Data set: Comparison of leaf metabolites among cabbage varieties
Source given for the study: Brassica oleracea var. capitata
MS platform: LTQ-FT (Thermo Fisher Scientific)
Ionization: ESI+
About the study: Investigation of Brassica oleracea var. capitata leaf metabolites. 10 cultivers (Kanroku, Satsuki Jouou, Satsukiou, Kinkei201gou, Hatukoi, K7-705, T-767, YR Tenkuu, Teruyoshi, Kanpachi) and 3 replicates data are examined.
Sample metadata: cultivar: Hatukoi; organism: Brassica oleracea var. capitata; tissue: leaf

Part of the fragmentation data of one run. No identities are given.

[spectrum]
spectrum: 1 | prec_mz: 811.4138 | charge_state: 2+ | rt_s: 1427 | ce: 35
peak,m/z,RelativeIntensity [%]
1,665.821,6
2,666.555,11
3,680.107,46
4,680.995,9
5,723.048,9
6,736.628,100
7,737.572,21
8,788.237,16
9,793.092,6
10,794.019,5
11,1065.506,6
12,1164.536,12
13,1165.576,13
14,1222.563,6

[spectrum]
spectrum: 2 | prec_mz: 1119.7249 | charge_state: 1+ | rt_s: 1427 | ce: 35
peak,m/z,RelativeIntensity [%]
1,869.812,13
2,938.390,29
3,947.555,100
4,962.703,29
5,981.456,64
6,1031.437,48
7,1099.330,9

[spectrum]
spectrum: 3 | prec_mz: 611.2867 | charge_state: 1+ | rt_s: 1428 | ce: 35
peak,m/z,RelativeIntensity [%]
1,195.075,14
2,236.208,7
3,366.237,11
4,369.244,9
5,397.281,45
6,398.256,95
7,399.274,16
8,436.170,7
9,437.203,12
10,448.250,38
11,449.239,100
12,450.197,20
13,578.311,29
14,579.328,8

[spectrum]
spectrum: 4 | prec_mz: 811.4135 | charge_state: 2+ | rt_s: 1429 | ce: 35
peak,m/z,RelativeIntensity [%]
1,666.433,13
2,679.787,18
3,680.477,41
4,722.720,14
5,728.096,6
6,736.737,100
7,737.521,20
8,788.293,16
9,788.920,7
10,793.621,8
11,1066.505,6
12,1164.576,8
13,1165.562,14
14,1222.619,7

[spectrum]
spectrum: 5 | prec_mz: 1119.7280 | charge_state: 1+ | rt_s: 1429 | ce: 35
peak,m/z,RelativeIntensity [%]
1,682.645,27
2,794.809,65
3,957.578,18
4,990.061,49
5,1008.568,100
6,1032.221,62
7,1033.713,40
8,1092.845,55
9,1101.353,18

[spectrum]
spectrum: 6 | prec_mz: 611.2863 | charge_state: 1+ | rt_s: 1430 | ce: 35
peak,m/z,RelativeIntensity [%]
1,195.121,14
2,196.157,6
3,366.246,11
4,369.188,10
5,397.260,44
6,398.225,98
7,399.252,15
8,436.316,7
9,437.202,12
10,448.256,42
11,449.231,100
12,450.292,17
13,578.215,36
14,579.240,8

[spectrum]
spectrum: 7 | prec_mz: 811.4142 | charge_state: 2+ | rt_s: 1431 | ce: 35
peak,m/z,RelativeIntensity [%]
1,666.570,11
2,680.206,56
3,681.024,9
4,722.670,14
5,736.672,100
6,737.472,25
7,788.244,18
8,789.015,6
9,793.650,8
10,1065.586,6
11,1164.542,13
12,1165.546,14
13,1221.614,7
14,1222.646,6

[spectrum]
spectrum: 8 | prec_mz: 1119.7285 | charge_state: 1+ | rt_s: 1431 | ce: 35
peak,m/z,RelativeIntensity [%]
1,539.342,3
2,681.313,7
3,928.214,8
4,934.885,25
5,939.488,8
6,1001.646,100
7,1005.658,12
8,1008.618,7
9,1018.651,9
10,1036.144,14
11,1055.471,8
12,1083.109,15
13,1091.638,14
14,1101.062,8

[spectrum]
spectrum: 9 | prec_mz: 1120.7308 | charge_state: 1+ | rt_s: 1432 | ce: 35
peak,m/z,RelativeIntensity [%]
1,560.136,27
2,651.731,19
3,762.864,30
4,765.902,34
5,797.120,20
6,878.949,17
7,889.964,57
8,958.678,29
9,964.701,82
10,990.057,100
11,1007.769,25
12,1042.142,23
13,1093.472,78
14,1094.113,52

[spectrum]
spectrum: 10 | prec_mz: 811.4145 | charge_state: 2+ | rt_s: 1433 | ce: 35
peak,m/z,RelativeIntensity [%]
1,666.178,11
2,679.832,28
3,680.481,32
4,722.590,11
5,736.604,100
6,737.448,21
7,788.128,19
8,794.094,5
9,801.941,6
10,1065.462,6
11,1164.486,17
12,1165.492,11
13,1166.515,5
14,1221.582,6

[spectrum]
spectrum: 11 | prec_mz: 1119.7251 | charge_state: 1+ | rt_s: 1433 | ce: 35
peak,m/z,RelativeIntensity [%]
1,356.006,35
2,504.298,27
3,734.452,23
4,749.701,22
5,764.153,26
6,818.627,38
7,957.532,28
8,1069.019,100
9,1101.207,25

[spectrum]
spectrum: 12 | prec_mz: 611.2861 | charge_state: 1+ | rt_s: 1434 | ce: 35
peak,m/z,RelativeIntensity [%]
1,195.097,15
2,236.172,6
3,366.275,11
4,369.268,11
5,397.246,44
6,398.221,94
7,399.255,23
8,436.256,7
9,437.193,14
10,448.247,41
11,449.237,100
12,450.185,26
13,578.260,31
14,579.242,12
